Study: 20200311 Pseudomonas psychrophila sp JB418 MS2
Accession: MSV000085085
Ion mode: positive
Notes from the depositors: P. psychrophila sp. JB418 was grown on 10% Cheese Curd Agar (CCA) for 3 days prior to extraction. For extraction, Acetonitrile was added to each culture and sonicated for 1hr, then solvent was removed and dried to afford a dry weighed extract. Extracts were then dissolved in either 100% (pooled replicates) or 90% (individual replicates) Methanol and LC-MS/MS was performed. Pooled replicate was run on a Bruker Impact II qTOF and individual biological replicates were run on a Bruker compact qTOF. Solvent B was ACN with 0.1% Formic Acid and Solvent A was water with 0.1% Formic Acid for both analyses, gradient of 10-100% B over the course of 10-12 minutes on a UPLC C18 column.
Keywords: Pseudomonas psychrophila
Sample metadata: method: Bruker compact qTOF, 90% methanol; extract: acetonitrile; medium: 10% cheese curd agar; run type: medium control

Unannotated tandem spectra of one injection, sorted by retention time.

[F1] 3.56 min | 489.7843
(428.262, 49)
(426.252, 17)
(338.129, 23)
(328.228, 13)
(245.131, 20)
(244.129, 100)
(229.165, 14)
(213.135, 15)
(201.145, 14)
(196.086, 21)
(195.086, 13)
(175.117, 27)
(169.134, 27)
(166.088, 16)
(165.066, 12)
(155.121, 13)
(147.131, 12)
(147.074, 25)

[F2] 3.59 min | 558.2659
(543.180, 14)
(459.237, 16)
(450.738, 42)
(450.239, 25)
(441.219, 25)
(436.256, 22)
(435.738, 41)
(435.311, 24)
(435.229, 100)
(435.143, 14)
(426.709, 16)
(414.712, 14)
(360.183, 18)
(322.190, 18)
(226.123, 14)
(181.058, 20)
(166.086, 28)
(162.052, 21)

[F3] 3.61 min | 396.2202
(323.184, 26)
(322.236, 23)
(322.187, 100)
(305.164, 28)
(295.134, 25)
(294.145, 58)
(288.192, 33)
(250.076, 23)
(244.088, 21)
(226.082, 22)
(216.097, 24)
(209.068, 34)
(200.146, 24)
(185.104, 23)
(175.114, 29)
(166.089, 41)
(157.103, 22)
(157.064, 21)

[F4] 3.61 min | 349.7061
(340.218, 12)
(339.216, 27)
(327.198, 14)
(327.163, 15)
(321.210, 14)
(321.184, 12)
(310.137, 14)
(262.851, 13)
(258.110, 21)
(248.893, 17)
(241.091, 13)
(226.120, 100)
(212.144, 15)
(211.143, 24)
(198.120, 31)
(183.149, 24)
(183.116, 14)
(153.111, 14)

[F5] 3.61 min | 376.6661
(365.129, 22)
(357.651, 20)
(356.168, 18)
(355.167, 100)
(344.289, 23)
(335.157, 19)
(270.190, 18)
(241.060, 19)
(226.118, 86)
(214.030, 20)
(211.147, 38)
(207.020, 18)
(199.018, 19)
(198.151, 22)
(198.126, 57)
(193.002, 21)
(165.085, 20)
(157.067, 19)

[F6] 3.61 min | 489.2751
(429.281, 12)
(428.258, 65)
(411.239, 10)
(409.225, 21)
(403.167, 11)
(371.240, 17)
(369.730, 18)
(369.235, 52)
(354.221, 10)
(338.138, 34)
(254.153, 10)
(241.080, 10)
(213.085, 14)
(211.109, 11)
(197.133, 31)
(196.081, 12)
(175.121, 16)
(169.134, 100)

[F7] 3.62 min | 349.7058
(340.197, 10)
(339.197, 20)
(338.139, 9)
(327.165, 12)
(322.212, 7)
(322.181, 12)
(321.192, 20)
(294.135, 8)
(276.169, 9)
(230.112, 8)
(227.130, 8)
(226.118, 100)
(211.148, 25)
(198.125, 32)
(193.134, 9)
(183.151, 20)
(183.109, 9)
(156.103, 7)

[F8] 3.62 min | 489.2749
(437.199, 19)
(429.270, 20)
(428.319, 18)
(428.263, 91)
(413.865, 9)
(409.215, 25)
(371.247, 21)
(370.732, 8)
(370.250, 9)
(369.743, 21)
(369.232, 47)
(339.132, 9)
(338.141, 23)
(241.074, 9)
(213.091, 8)
(197.129, 41)
(175.120, 21)
(169.134, 100)

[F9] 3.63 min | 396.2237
(322.188, 100)
(305.178, 18)
(305.155, 30)
(294.142, 72)
(288.206, 31)
(279.167, 31)
(271.177, 22)
(253.165, 33)
(244.103, 26)
(226.080, 37)
(211.127, 19)
(209.057, 20)
(199.067, 48)
(185.104, 33)
(181.059, 26)
(175.121, 32)
(166.082, 27)
(150.996, 20)

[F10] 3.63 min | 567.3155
(467.108, 9)
(453.675, 9)
(435.203, 9)
(418.450, 8)
(409.204, 9)
(339.136, 9)
(338.131, 29)
(323.210, 10)
(287.197, 19)
(245.184, 13)
(231.171, 19)
(230.117, 17)
(226.146, 9)
(197.129, 28)
(170.136, 9)
(169.131, 100)
(169.007, 9)
(167.080, 8)

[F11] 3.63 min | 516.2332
(516.237, 100)
(507.230, 13)
(487.196, 11)
(486.209, 10)
(470.068, 9)
(463.224, 9)
(396.229, 9)
(396.191, 18)
(373.668, 12)
(366.170, 10)
(298.150, 9)
(298.132, 9)
(296.096, 9)
(267.001, 13)
(242.072, 11)
(205.060, 9)
(196.061, 9)
(175.116, 15)

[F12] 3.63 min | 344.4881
(337.132, 56)
(317.656, 58)
(312.145, 55)
(305.895, 58)
(298.132, 88)
(290.342, 53)
(270.048, 56)
(269.128, 61)
(249.133, 100)
(243.884, 67)
(242.951, 56)
(228.088, 58)
(217.047, 54)
(209.083, 98)
(200.962, 76)
(175.118, 66)
(160.007, 68)
(144.998, 52)

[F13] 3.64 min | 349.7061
(340.221, 12)
(339.232, 17)
(339.198, 38)
(338.122, 22)
(327.158, 15)
(322.192, 13)
(321.195, 31)
(311.209, 12)
(304.167, 12)
(276.163, 12)
(258.105, 42)
(241.088, 16)
(228.168, 11)
(226.116, 100)
(211.148, 25)
(198.123, 35)
(183.146, 35)
(155.156, 13)

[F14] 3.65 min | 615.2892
(516.263, 19)
(508.248, 22)
(507.760, 33)
(507.258, 46)
(498.759, 31)
(498.254, 20)
(493.248, 55)
(492.758, 58)
(492.252, 100)
(416.296, 19)
(322.188, 27)
(305.153, 19)
(223.076, 20)
(200.127, 23)
(183.151, 19)
(183.110, 20)
(179.081, 23)
(166.087, 20)

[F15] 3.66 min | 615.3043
(588.178, 11)
(516.268, 11)
(507.768, 40)
(507.245, 27)
(498.264, 11)
(498.239, 12)
(493.243, 22)
(492.748, 34)
(492.309, 16)
(492.252, 100)
(488.010, 14)
(478.749, 12)
(453.238, 19)
(325.098, 11)
(201.085, 12)
(200.137, 15)
(181.094, 13)
(179.081, 14)

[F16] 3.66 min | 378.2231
(372.186, 17)
(356.167, 20)
(355.170, 97)
(340.154, 15)
(338.135, 14)
(337.191, 21)
(329.189, 15)
(280.871, 15)
(258.103, 26)
(257.934, 14)
(227.129, 29)
(226.118, 100)
(225.163, 22)
(213.083, 15)
(198.129, 17)
(197.125, 24)
(171.113, 17)
(153.100, 16)

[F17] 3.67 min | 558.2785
(468.245, 14)
(459.738, 14)
(459.241, 10)
(450.733, 34)
(450.230, 28)
(441.742, 12)
(441.226, 14)
(436.230, 12)
(435.730, 58)
(435.223, 100)
(432.738, 12)
(361.700, 11)
(339.173, 10)
(322.199, 17)
(210.074, 11)
(181.094, 10)
(180.062, 12)
(165.067, 13)

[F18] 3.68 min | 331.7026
(323.187, 25)
(322.187, 100)
(305.162, 61)
(291.684, 24)
(289.204, 26)
(288.204, 75)
(280.174, 22)
(279.727, 16)
(270.192, 22)
(262.170, 16)
(254.177, 19)
(253.165, 45)
(200.140, 29)
(183.133, 17)
(183.111, 17)
(175.117, 34)
(166.084, 67)
(155.117, 45)

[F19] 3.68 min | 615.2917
(507.752, 27)
(507.252, 70)
(498.745, 26)
(498.247, 29)
(493.251, 34)
(492.794, 20)
(492.751, 71)
(492.299, 13)
(492.248, 100)
(483.738, 37)
(435.275, 13)
(426.663, 13)
(322.187, 25)
(322.102, 14)
(240.115, 14)
(195.078, 16)
(193.061, 14)
(166.089, 15)

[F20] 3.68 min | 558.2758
(468.244, 15)
(459.261, 13)
(450.734, 12)
(450.234, 27)
(436.237, 13)
(435.732, 73)
(435.224, 100)
(432.732, 11)
(430.820, 9)
(428.489, 9)
(427.226, 11)
(378.209, 11)
(322.182, 22)
(294.144, 10)
(198.121, 10)
(192.077, 9)
(166.087, 9)
(162.050, 14)

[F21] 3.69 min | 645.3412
(580.615, 13)
(557.673, 11)
(511.096, 12)
(501.697, 14)
(491.109, 11)
(455.256, 13)
(327.180, 17)
(316.186, 32)
(309.206, 12)
(244.133, 12)
(233.816, 11)
(230.136, 33)
(215.137, 100)
(212.117, 18)
(208.091, 14)
(205.074, 13)
(195.118, 24)
(194.116, 38)

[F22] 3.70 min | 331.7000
(323.192, 14)
(322.182, 100)
(305.181, 22)
(289.202, 15)
(288.200, 56)
(270.191, 17)
(263.137, 14)
(254.171, 16)
(253.165, 45)
(237.164, 28)
(200.137, 22)
(196.994, 13)
(183.134, 21)
(183.110, 21)
(175.116, 14)
(166.085, 53)
(158.092, 14)
(155.120, 18)

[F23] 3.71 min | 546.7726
(461.815, 12)
(415.235, 16)
(379.183, 17)
(374.184, 13)
(317.106, 11)
(280.154, 14)
(267.981, 12)
(263.142, 14)
(211.148, 24)
(206.099, 12)
(205.095, 64)
(189.077, 15)
(188.071, 100)
(175.095, 13)
(170.057, 16)
(161.051, 15)
(159.093, 22)
(146.058, 25)

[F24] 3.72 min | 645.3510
(536.274, 15)
(522.720, 11)
(510.680, 11)
(405.722, 12)
(320.174, 14)
(316.190, 17)
(263.141, 21)
(244.104, 10)
(230.146, 11)
(216.141, 25)
(215.138, 100)
(194.118, 11)
(184.073, 10)
(183.149, 24)
(182.074, 10)
(177.098, 12)
(164.105, 13)
(145.046, 10)

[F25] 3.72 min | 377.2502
(356.169, 17)
(355.162, 100)
(338.204, 15)
(327.167, 13)
(310.209, 13)
(273.867, 13)
(270.190, 19)
(265.716, 16)
(258.109, 13)
(253.165, 18)
(230.123, 15)
(226.121, 96)
(198.126, 32)
(197.132, 58)
(185.101, 16)
(183.159, 13)
(161.994, 13)
(147.115, 34)

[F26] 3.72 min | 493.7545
(435.279, 26)
(395.213, 20)
(394.723, 19)
(386.207, 20)
(385.706, 24)
(371.722, 13)
(371.201, 72)
(370.777, 12)
(370.706, 100)
(365.017, 12)
(362.710, 12)
(362.187, 35)
(322.192, 20)
(314.681, 28)
(311.018, 11)
(295.675, 13)
(278.151, 15)
(166.083, 16)

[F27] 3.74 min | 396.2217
(323.191, 15)
(322.185, 100)
(314.675, 11)
(305.158, 25)
(295.140, 8)
(294.144, 56)
(288.206, 22)
(253.164, 21)
(244.090, 13)
(227.081, 8)
(226.081, 23)
(209.053, 12)
(199.071, 22)
(185.103, 18)
(183.117, 8)
(181.059, 28)
(175.123, 10)
(166.086, 16)

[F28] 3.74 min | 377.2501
(357.172, 26)
(356.174, 14)
(355.159, 100)
(338.137, 17)
(321.737, 13)
(315.121, 21)
(294.140, 13)
(258.111, 19)
(253.168, 40)
(241.090, 18)
(228.170, 12)
(227.127, 16)
(226.118, 94)
(198.128, 38)
(197.129, 31)
(185.103, 25)
(171.112, 18)
(147.109, 20)

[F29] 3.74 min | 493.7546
(480.278, 18)
(435.264, 31)
(404.650, 17)
(395.218, 35)
(386.209, 17)
(385.720, 51)
(377.204, 16)
(371.721, 17)
(371.210, 45)
(370.703, 100)
(362.192, 33)
(322.184, 27)
(288.175, 23)
(278.146, 18)
(209.127, 26)
(193.059, 16)
(185.169, 17)
(157.102, 17)

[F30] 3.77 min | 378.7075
(368.236, 10)
(355.176, 21)
(293.157, 15)
(283.087, 8)
(261.129, 12)
(258.108, 14)
(251.067, 10)
(240.095, 14)
(230.115, 30)
(227.121, 12)
(226.117, 100)
(213.081, 13)
(199.176, 9)
(198.122, 53)
(195.077, 9)
(183.113, 14)
(181.109, 8)
(159.070, 10)

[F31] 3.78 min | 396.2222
(323.191, 18)
(322.188, 100)
(314.674, 13)
(305.164, 21)
(294.145, 58)
(288.203, 24)
(270.193, 13)
(253.168, 18)
(244.090, 13)
(226.085, 19)
(209.057, 22)
(200.136, 9)
(199.073, 19)
(185.104, 17)
(183.112, 11)
(181.059, 21)
(175.118, 15)
(166.085, 13)

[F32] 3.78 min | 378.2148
(357.201, 9)
(356.168, 12)
(355.166, 58)
(339.168, 10)
(338.151, 10)
(329.138, 9)
(312.150, 10)
(258.141, 9)
(258.105, 15)
(250.044, 9)
(239.086, 10)
(229.116, 15)
(227.117, 19)
(226.120, 100)
(198.142, 17)
(198.118, 14)
(155.976, 9)
(153.102, 18)

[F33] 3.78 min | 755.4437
(586.337, 17)
(585.332, 49)
(568.303, 8)
(525.334, 6)
(525.271, 11)
(455.230, 10)
(454.230, 43)
(426.238, 16)
(396.220, 8)
(356.169, 14)
(355.160, 100)
(338.142, 6)
(258.102, 7)
(230.120, 6)
(227.122, 7)
(226.118, 61)
(198.121, 15)
(171.112, 7)

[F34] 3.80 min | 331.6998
(322.186, 91)
(305.160, 58)
(289.204, 17)
(288.202, 100)
(280.174, 20)
(270.196, 16)
(263.139, 13)
(254.165, 16)
(253.165, 67)
(218.144, 13)
(200.139, 51)
(199.179, 16)
(183.134, 20)
(183.111, 34)
(175.118, 45)
(171.112, 21)
(166.086, 68)
(155.117, 38)

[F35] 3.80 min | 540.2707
(474.226, 16)
(455.234, 19)
(454.231, 48)
(356.170, 22)
(355.159, 100)
(351.676, 20)
(337.676, 20)
(317.141, 29)
(302.140, 17)
(279.134, 26)
(269.154, 22)
(251.134, 28)
(231.171, 46)
(226.119, 49)
(221.128, 33)
(174.076, 37)
(163.060, 26)
(145.049, 28)

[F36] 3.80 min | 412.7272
(356.178, 29)
(331.708, 20)
(322.186, 59)
(318.177, 29)
(315.689, 25)
(314.672, 100)
(312.692, 20)
(312.181, 22)
(305.167, 20)
(297.168, 30)
(288.203, 57)
(280.185, 28)
(278.935, 24)
(253.165, 28)
(237.154, 21)
(199.190, 20)
(166.086, 37)
(151.057, 21)

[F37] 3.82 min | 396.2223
(323.212, 18)
(322.188, 100)
(305.162, 37)
(294.146, 46)
(288.206, 23)
(253.167, 26)
(244.095, 15)
(226.082, 33)
(209.057, 19)
(200.141, 15)
(199.073, 20)
(198.090, 14)
(185.102, 16)
(183.115, 12)
(181.063, 28)
(175.119, 18)
(166.088, 18)
(157.062, 13)

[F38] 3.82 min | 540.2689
(504.253, 18)
(474.253, 13)
(455.227, 18)
(454.236, 35)
(355.163, 100)
(317.152, 18)
(302.148, 25)
(269.149, 15)
(251.140, 31)
(249.126, 18)
(231.168, 43)
(226.118, 35)
(221.130, 75)
(215.137, 14)
(198.119, 14)
(183.110, 19)
(174.080, 19)
(145.050, 30)

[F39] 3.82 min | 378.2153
(357.183, 13)
(356.166, 27)
(355.159, 77)
(340.150, 8)
(338.165, 11)
(327.160, 8)
(310.142, 8)
(294.153, 7)
(258.110, 21)
(230.124, 7)
(229.116, 7)
(227.128, 9)
(226.118, 100)
(199.141, 7)
(198.128, 39)
(183.117, 7)
(171.114, 12)
(153.104, 8)

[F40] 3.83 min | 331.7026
(323.192, 12)
(322.187, 100)
(314.675, 19)
(305.160, 49)
(289.209, 18)
(288.204, 72)
(280.174, 19)
(279.170, 9)
(270.195, 14)
(253.166, 46)
(200.140, 42)
(185.098, 9)
(183.128, 23)
(183.115, 24)
(175.118, 26)
(171.114, 9)
(166.085, 45)
(155.118, 33)

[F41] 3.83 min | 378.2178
(356.164, 21)
(355.163, 100)
(339.160, 8)
(338.154, 10)
(327.175, 6)
(310.137, 7)
(268.166, 9)
(265.089, 7)
(259.111, 7)
(258.109, 10)
(241.078, 10)
(231.173, 7)
(230.115, 8)
(227.119, 9)
(226.121, 76)
(215.049, 6)
(198.126, 27)
(171.108, 12)

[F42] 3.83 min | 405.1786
(381.104, 32)
(357.112, 37)
(344.999, 26)
(342.177, 32)
(338.094, 36)
(326.133, 100)
(325.147, 32)
(290.093, 94)
(276.091, 56)
(251.036, 26)
(250.026, 35)
(225.081, 42)
(213.031, 43)
(212.124, 28)
(172.003, 26)
(169.007, 38)
(152.071, 33)
(148.007, 31)

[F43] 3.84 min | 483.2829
(481.216, 10)
(464.200, 10)
(440.259, 9)
(419.241, 10)
(407.060, 11)
(404.741, 8)
(391.382, 9)
(383.220, 10)
(308.191, 12)
(296.102, 9)
(215.140, 100)
(212.146, 11)
(211.140, 19)
(199.085, 8)
(183.147, 24)
(183.108, 12)
(180.977, 9)
(166.159, 10)

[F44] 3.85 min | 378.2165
(357.175, 8)
(356.166, 18)
(355.163, 100)
(338.134, 9)
(337.179, 7)
(327.164, 13)
(310.139, 7)
(258.112, 19)
(230.113, 14)
(229.119, 11)
(227.122, 13)
(226.120, 96)
(213.097, 8)
(212.103, 6)
(201.125, 8)
(198.122, 38)
(172.105, 7)
(171.113, 14)

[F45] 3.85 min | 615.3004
(516.267, 9)
(508.256, 18)
(507.770, 32)
(507.253, 51)
(498.743, 14)
(498.250, 19)
(493.252, 20)
(492.747, 76)
(492.245, 100)
(484.232, 9)
(435.265, 13)
(322.186, 12)
(179.082, 9)
(175.136, 10)
(175.115, 10)
(166.082, 12)
(165.063, 12)
(145.048, 10)

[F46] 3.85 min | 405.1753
(381.086, 68)
(357.128, 32)
(326.136, 42)
(298.047, 42)
(290.094, 99)
(276.096, 100)
(253.043, 48)
(252.045, 40)
(250.022, 74)
(242.088, 34)
(215.047, 36)
(210.037, 35)
(195.016, 48)
(185.004, 33)
(169.987, 63)
(169.007, 78)
(155.115, 31)
(154.986, 43)

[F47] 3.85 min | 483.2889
(427.075, 11)
(418.233, 11)
(417.797, 10)
(405.670, 13)
(398.187, 10)
(383.124, 10)
(334.357, 10)
(316.690, 12)
(316.190, 13)
(312.195, 12)
(251.103, 11)
(245.112, 11)
(230.108, 10)
(216.145, 22)
(215.139, 100)
(211.145, 19)
(183.149, 24)
(163.122, 10)

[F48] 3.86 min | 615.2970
(516.266, 10)
(508.259, 15)
(507.756, 32)
(507.255, 70)
(498.746, 15)
(498.247, 18)
(493.750, 7)
(493.250, 15)
(492.750, 64)
(492.249, 100)
(483.734, 12)
(435.268, 11)
(334.099, 8)
(322.186, 17)
(305.158, 10)
(179.082, 10)
(175.124, 8)
(166.087, 9)

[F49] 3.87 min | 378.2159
(357.177, 6)
(356.164, 19)
(355.164, 75)
(338.135, 9)
(337.148, 5)
(327.164, 10)
(285.196, 5)
(258.105, 7)
(241.081, 8)
(230.119, 5)
(227.125, 10)
(226.118, 100)
(209.092, 6)
(201.126, 8)
(198.121, 26)
(171.110, 14)
(167.082, 4)
(153.101, 5)

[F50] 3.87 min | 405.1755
(381.082, 61)
(317.115, 21)
(290.102, 55)
(276.097, 100)
(252.044, 50)
(250.024, 51)
(228.091, 41)
(226.081, 61)
(212.075, 21)
(197.043, 30)
(194.118, 29)
(183.111, 21)
(182.996, 18)
(180.011, 23)
(169.005, 38)
(157.987, 35)
(155.974, 31)
(150.124, 19)

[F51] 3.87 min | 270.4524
(266.089, 19)
(257.038, 17)
(252.041, 100)
(248.081, 15)
(237.062, 16)
(226.087, 17)
(216.073, 16)
(208.045, 22)
(203.081, 16)
(195.017, 20)
(194.125, 25)
(191.044, 25)
(181.008, 20)
(175.063, 15)
(157.013, 23)
(155.977, 22)
(155.122, 19)
(146.984, 19)

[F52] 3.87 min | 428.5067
(423.174, 47)
(414.672, 53)
(408.228, 48)
(407.130, 41)
(376.107, 46)
(371.167, 42)
(358.696, 44)
(343.140, 41)
(280.999, 72)
(252.008, 39)
(243.081, 41)
(213.014, 41)
(212.001, 41)
(187.014, 56)
(184.015, 52)
(182.979, 40)
(180.094, 57)
(145.044, 100)

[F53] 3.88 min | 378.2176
(357.175, 5)
(356.165, 18)
(355.161, 76)
(338.130, 5)
(337.157, 4)
(327.169, 8)
(258.107, 16)
(241.084, 6)
(240.092, 6)
(230.116, 6)
(227.117, 9)
(226.119, 100)
(198.123, 23)
(171.113, 14)
(167.081, 7)
(153.102, 7)

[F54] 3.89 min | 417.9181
(405.750, 24)
(405.720, 39)
(402.203, 24)
(369.261, 24)
(353.223, 25)
(329.216, 81)
(295.165, 25)
(281.191, 24)
(270.197, 24)
(270.176, 27)
(256.170, 65)
(239.151, 63)
(234.132, 24)
(233.149, 24)
(233.125, 32)
(230.150, 100)
(208.157, 42)
(181.129, 30)

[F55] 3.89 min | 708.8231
(541.250, 10)
(460.213, 11)
(418.208, 11)
(416.244, 24)
(415.235, 66)
(211.141, 38)
(206.101, 12)
(205.098, 66)
(192.105, 16)
(189.091, 11)
(189.069, 22)
(188.071, 100)
(183.148, 31)
(179.117, 16)
(174.091, 9)
(159.091, 38)
(146.057, 33)
(145.050, 11)

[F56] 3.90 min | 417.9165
(406.317, 25)
(405.761, 40)
(405.727, 100)
(372.669, 36)
(369.245, 48)
(359.100, 29)
(349.175, 30)
(329.216, 94)
(327.216, 32)
(321.204, 30)
(281.194, 41)
(275.149, 29)
(270.184, 30)
(233.139, 26)
(230.147, 85)
(210.164, 34)
(189.108, 34)
(185.123, 29)

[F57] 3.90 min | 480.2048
(480.205, 100)
(471.686, 26)
(450.726, 27)
(435.735, 34)
(432.170, 22)
(428.180, 26)
(412.051, 50)
(366.038, 24)
(358.665, 50)
(357.658, 26)
(350.147, 32)
(322.183, 33)
(298.018, 25)
(280.982, 25)
(270.026, 30)
(244.091, 23)
(224.014, 24)
(215.136, 58)

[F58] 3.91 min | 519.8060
(421.245, 24)
(414.235, 23)
(385.239, 22)
(332.218, 34)
(301.188, 21)
(300.190, 32)
(263.131, 20)
(255.167, 26)
(247.104, 17)
(219.133, 47)
(213.158, 36)
(201.134, 33)
(201.119, 34)
(187.106, 89)
(185.162, 100)
(169.134, 17)
(159.112, 48)
(155.085, 23)

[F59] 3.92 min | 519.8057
(492.279, 18)
(492.191, 14)
(448.272, 13)
(435.265, 15)
(385.221, 27)
(342.196, 13)
(332.214, 13)
(322.189, 27)
(270.185, 15)
(219.140, 15)
(213.159, 32)
(201.122, 23)
(188.069, 29)
(187.109, 29)
(186.166, 16)
(185.165, 100)
(159.114, 18)
(155.079, 32)

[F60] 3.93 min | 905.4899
(905.481, 100)
(758.428, 8)
(740.399, 5)
(471.222, 15)
(358.133, 10)
(244.090, 12)
(236.064, 5)
(226.081, 5)
(216.098, 12)
(199.072, 15)
(198.087, 5)
(185.060, 8)
(181.060, 23)
(171.075, 24)
(166.082, 5)
(157.061, 20)
(155.117, 10)
(153.067, 10)
